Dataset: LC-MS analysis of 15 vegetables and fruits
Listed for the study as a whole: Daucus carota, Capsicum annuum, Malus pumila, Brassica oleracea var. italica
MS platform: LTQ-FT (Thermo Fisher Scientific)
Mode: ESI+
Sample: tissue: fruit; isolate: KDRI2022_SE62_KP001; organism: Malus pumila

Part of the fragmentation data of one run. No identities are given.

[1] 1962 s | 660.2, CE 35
207.0 7
235.9 8
264.0 100
274.1 6
297.2 6
321.1 23
339.0 15
393.1 54
405.1 6
428.0 7
468.2 36
531.1 62
585.2 49
642.3 9

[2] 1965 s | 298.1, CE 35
96.9 2
135.9 100
145.0 2
162.9 7

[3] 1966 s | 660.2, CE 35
207.0 8
236.0 8
264.0 100
274.1 3
321.1 6
339.1 14
347.2 4
393.1 39
428.2 5
468.1 23
513.2 5
531.2 58
585.3 53
642.2 7

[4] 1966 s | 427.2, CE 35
128.9 7
147.0 9
164.7 5
255.1 5
265.0 84
269.2 4
272.4 6
273.0 11
280.8 20
283.1 4
309.0 100
312.2 32
409.1 7
418.5 3

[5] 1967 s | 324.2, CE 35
212.1 3
268.1 100

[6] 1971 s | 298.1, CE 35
96.8 1
135.9 100
144.9 2
163.0 6

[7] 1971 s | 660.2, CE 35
207.0 9
236.0 7
264.1 100
274.2 5
297.1 5
339.1 11
347.1 4
393.2 33
428.2 5
468.2 21
513.2 5
531.1 56
585.3 50
642.1 9

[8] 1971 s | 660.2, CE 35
236.0 7
264.1 100
265.0 22
339.0 11
393.1 35
394.2 10
468.1 20
469.2 7
531.1 63
532.1 22
585.2 37
586.2 20
642.2 7
643.1 8

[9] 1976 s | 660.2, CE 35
207.0 8
236.0 8
264.0 100
265.0 20
338.9 11
393.1 36
394.1 10
468.1 19
469.1 7
531.1 60
532.1 22
585.2 40
586.2 21
643.2 7

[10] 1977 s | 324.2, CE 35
212.0 4
268.1 100

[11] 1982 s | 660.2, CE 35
207.0 8
236.1 9
264.0 100
265.0 38
339.1 12
393.1 32
394.2 12
468.1 24
469.2 18
531.1 54
532.1 35
585.2 37
586.3 34
643.2 10

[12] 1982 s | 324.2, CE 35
212.1 3
268.2 100

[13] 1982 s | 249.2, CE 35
100.8 6
114.8 40
116.9 13
132.9 2
159.0 2
161.1 2
172.9 100
174.9 11
191.1 3
193.0 5
203.1 5
207.0 2
221.0 2
231.1 23

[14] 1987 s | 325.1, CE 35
144.9 1
162.9 2
212.1 3
252.9 1
259.0 1
268.1 100
269.1 19
271.1 3
288.9 11
307.1 2

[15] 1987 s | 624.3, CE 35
191.0 20
200.0 1
209.1 77
218.1 1
254.0 4
284.1 1
330.1 26
370.8 12
444.2 1
492.2 100
534.2 2
588.3 1
606.3 3

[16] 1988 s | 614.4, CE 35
310.4 34
338.1 35
359.2 79
368.4 48
420.4 49
452.2 25
462.3 23
485.3 40
501.1 60
538.1 55
561.4 65
568.0 100
577.9 38
596.8 33

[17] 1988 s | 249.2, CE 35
96.9 2
100.9 8
114.9 38
116.9 15
173.0 100
175.0 8
189.1 3
193.1 5
200.9 2
203.0 6
207.1 3
213.1 2
221.2 3
230.9 18

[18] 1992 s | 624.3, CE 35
191.1 16
200.0 2
209.0 56
217.9 1
254.2 2
330.2 23
370.8 8
426.2 1
462.4 1
492.1 100
534.3 2
588.5 1
606.3 2

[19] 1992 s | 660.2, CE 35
207.0 7
208.1 8
218.9 8
236.1 11
264.0 100
321.4 7
339.1 9
370.2 25
393.2 42
428.1 7
468.2 37
531.3 66
585.2 73
642.3 12

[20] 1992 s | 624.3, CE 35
191.1 15
192.1 13
209.1 46
210.1 35
219.0 3
254.2 5
330.3 7
331.2 13
370.8 8
371.9 7
492.3 31
493.2 100
606.8 3
607.4 7

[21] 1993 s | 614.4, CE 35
260.4 44
310.3 39
452.1 79
470.1 86
534.0 45
548.0 34
565.8 42
570.1 84
571.0 35
579.2 30
580.0 28
596.2 100
601.9 47
604.2 81

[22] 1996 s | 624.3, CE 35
191.1 17
209.1 53
254.1 2
330.1 15
370.8 10
444.1 2
492.1 100
587.9 1
606.2 3

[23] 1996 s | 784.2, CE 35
512.3 2
552.4 1
562.1 2
568.2 4
580.1 35
586.2 2
637.3 1
641.1 3
648.7 1
655.2 100
677.3 1
691.0 3
709.1 17
766.3 7

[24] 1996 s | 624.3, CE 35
191.2 7
192.2 7
209.0 41
210.1 22
254.1 4
330.1 4
331.2 13
370.8 4
371.9 5
387.6 3
492.1 21
493.2 100
535.0 5
607.2 5

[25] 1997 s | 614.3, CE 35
246.7 32
266.0 44
346.4 33
367.3 28
435.5 31
453.0 68
483.2 34
485.1 54
507.5 69
524.1 100
577.1 44
589.3 46
596.4 58
602.2 29

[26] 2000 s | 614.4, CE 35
281.1 38
420.1 28
453.3 48
480.2 30
484.4 21
524.0 22
529.8 20
532.5 28
533.2 42
539.9 20
568.4 20
590.9 45
596.3 100
597.4 54

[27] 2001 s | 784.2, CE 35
512.2 1
552.3 2
562.1 2
568.2 5
580.2 32
586.3 2
637.2 2
641.1 1
655.2 100
677.1 2
691.2 3
709.2 18
751.8 1
766.3 9

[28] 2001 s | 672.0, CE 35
300.2 74
373.2 82
394.2 75
463.3 53
504.1 67
513.4 74
517.9 76
551.0 100
567.2 84
580.3 66
625.5 58
636.4 78
644.0 54
655.6 60

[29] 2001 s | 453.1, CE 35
245.1 22
273.1 8
283.2 16
291.2 100
292.1 21
301.2 19
332.1 8
345.2 12
357.3 10
363.1 23
399.2 8
407.2 13
435.2 50
447.0 16

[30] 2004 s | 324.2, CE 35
212.2 4
268.1 100

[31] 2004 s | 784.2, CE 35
457.0 3
512.3 2
552.2 3
568.2 6
580.2 45
586.3 2
637.2 2
641.2 2
647.9 3
648.7 1
655.2 100
691.1 5
709.2 23
766.2 10

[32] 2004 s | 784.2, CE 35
322.2 8
425.1 6
465.3 16
554.2 18
568.1 15
581.1 9
582.3 15
656.2 28
657.2 100
679.3 9
697.2 17
710.3 6
711.3 11
768.3 19

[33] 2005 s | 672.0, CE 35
233.3 35
369.0 32
383.0 16
483.4 19
534.7 16
563.7 17
567.2 36
573.0 26
581.8 18
623.3 31
635.4 21
645.2 21
653.1 100
654.1 48

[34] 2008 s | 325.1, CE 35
144.9 1
163.0 1
212.1 3
258.9 2
268.1 100
269.2 17
271.0 3
288.8 12
307.1 2

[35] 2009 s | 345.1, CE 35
327.2 100
345.1 7

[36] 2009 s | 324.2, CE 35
212.0 3
268.1 100

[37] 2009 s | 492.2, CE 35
143.0 2
153.1 2
162.9 2
173.2 6
191.1 35
209.1 100
329.6 4
330.2 34
363.2 2
370.7 3
447.3 2
453.9 2
474.4 3
483.1 1

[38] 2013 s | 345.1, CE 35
327.1 100
345.2 7

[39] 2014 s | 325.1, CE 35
144.9 1
162.9 2
212.1 4
259.0 1
268.2 100
269.2 21
271.0 4
288.9 14
306.9 3

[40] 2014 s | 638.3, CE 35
191.1 30
209.1 80
214.1 8
232.0 5
250.1 8
268.1 11
330.2 30
370.6 10
422.3 4
476.2 7
491.6 8
492.3 100
584.4 11
620.1 17

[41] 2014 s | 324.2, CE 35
212.1 3
268.1 100

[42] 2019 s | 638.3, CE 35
191.0 19
209.2 54
214.0 7
232.0 5
250.1 5
268.1 12
330.1 24
370.9 3
458.4 3
476.3 4
492.2 100
584.3 8
602.2 6
620.2 8

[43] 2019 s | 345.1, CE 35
327.2 100
345.2 6

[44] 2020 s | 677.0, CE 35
311.2 5
352.2 4
443.4 10
473.4 7
515.5 7
525.2 10
555.4 9
578.7 10
587.9 7
622.5 9
632.4 5
645.9 5
658.3 100
659.3 37

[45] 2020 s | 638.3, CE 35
191.1 18
192.2 14
209.1 46
210.1 43
232.2 6
268.0 18
330.2 9
331.1 17
441.1 7
477.3 12
492.1 36
493.2 100
603.3 7
621.1 22

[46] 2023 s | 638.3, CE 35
191.1 26
209.1 85
214.0 4
232.1 8
250.1 6
268.1 14
330.2 30
354.9 5
458.2 4
476.2 8
492.2 100
584.3 7
602.2 5
620.3 16

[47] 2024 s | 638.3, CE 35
191.2 25
192.0 17
209.0 62
210.2 43
232.1 13
268.1 16
269.1 10
330.2 24
331.1 13
477.0 17
492.2 59
493.2 100
585.3 28
621.3 15

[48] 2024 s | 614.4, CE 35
327.3 45
427.5 41
445.4 44
463.9 66
485.4 62
510.8 36
527.8 91
538.2 73
547.5 100
565.3 63
580.3 44
585.4 53
596.8 53
605.9 61

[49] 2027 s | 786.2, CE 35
308.1 9
336.1 6
350.2 6
411.2 5
479.2 15
554.2 22
564.2 6
582.1 20
608.2 3
639.2 3
657.2 100
693.2 6
711.3 18
768.1 17

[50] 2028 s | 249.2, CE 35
100.9 6
114.9 33
116.9 13
133.0 3
172.9 100
175.0 7
189.0 2
191.0 2
193.0 4
202.9 5
207.0 2
219.2 2
221.0 1
231.0 17

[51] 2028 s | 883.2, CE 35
271.1 23
287.3 23
389.3 24
409.1 23
425.1 25
433.3 24
447.3 26
450.9 17
577.2 100
579.5 16
595.3 27
731.2 46
769.4 22
865.0 36

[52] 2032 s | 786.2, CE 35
308.1 7
336.0 5
350.2 5
411.2 5
461.2 4
479.1 16
554.2 21
564.1 5
582.2 21
639.2 7
657.2 100
693.1 5
711.3 20
768.2 13

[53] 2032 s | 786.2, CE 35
308.2 7
411.1 5
479.2 18
554.2 18
555.3 8
582.1 22
583.2 6
639.2 5
657.2 100
658.3 31
711.2 22
712.2 9
768.3 10
769.3 5

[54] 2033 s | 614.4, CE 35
253.0 22
308.1 36
353.1 28
417.9 20
453.3 23
459.5 22
477.3 21
483.2 15
483.9 16
513.8 42
542.5 15
551.3 100
570.7 27
596.8 24

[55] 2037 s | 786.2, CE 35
308.1 5
350.1 5
479.1 13
554.2 22
555.2 5
582.2 18
583.2 7
657.2 100
658.3 27
693.2 5
711.2 20
712.2 7
768.3 10
769.4 6

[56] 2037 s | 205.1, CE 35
169.1 1
188.1 100

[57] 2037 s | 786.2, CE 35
479.0 14
480.2 11
554.2 15
555.2 21
556.3 16
583.2 26
584.2 13
657.2 21
658.2 100
659.3 87
712.2 26
713.3 18
769.3 16
770.3 15

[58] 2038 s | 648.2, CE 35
299.2 6
311.1 6
316.2 26
322.2 5
323.2 5
326.1 13
328.1 12
340.2 9
341.1 9
358.2 100
461.2 11
478.2 79
496.0 6
630.3 17

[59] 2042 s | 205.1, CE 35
188.0 100

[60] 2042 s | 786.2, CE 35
308.2 5
350.2 6
479.1 13
554.2 21
564.1 5
582.2 18
583.3 6
657.2 100
658.3 25
693.2 5
711.2 21
712.2 7
768.3 10
769.3 4
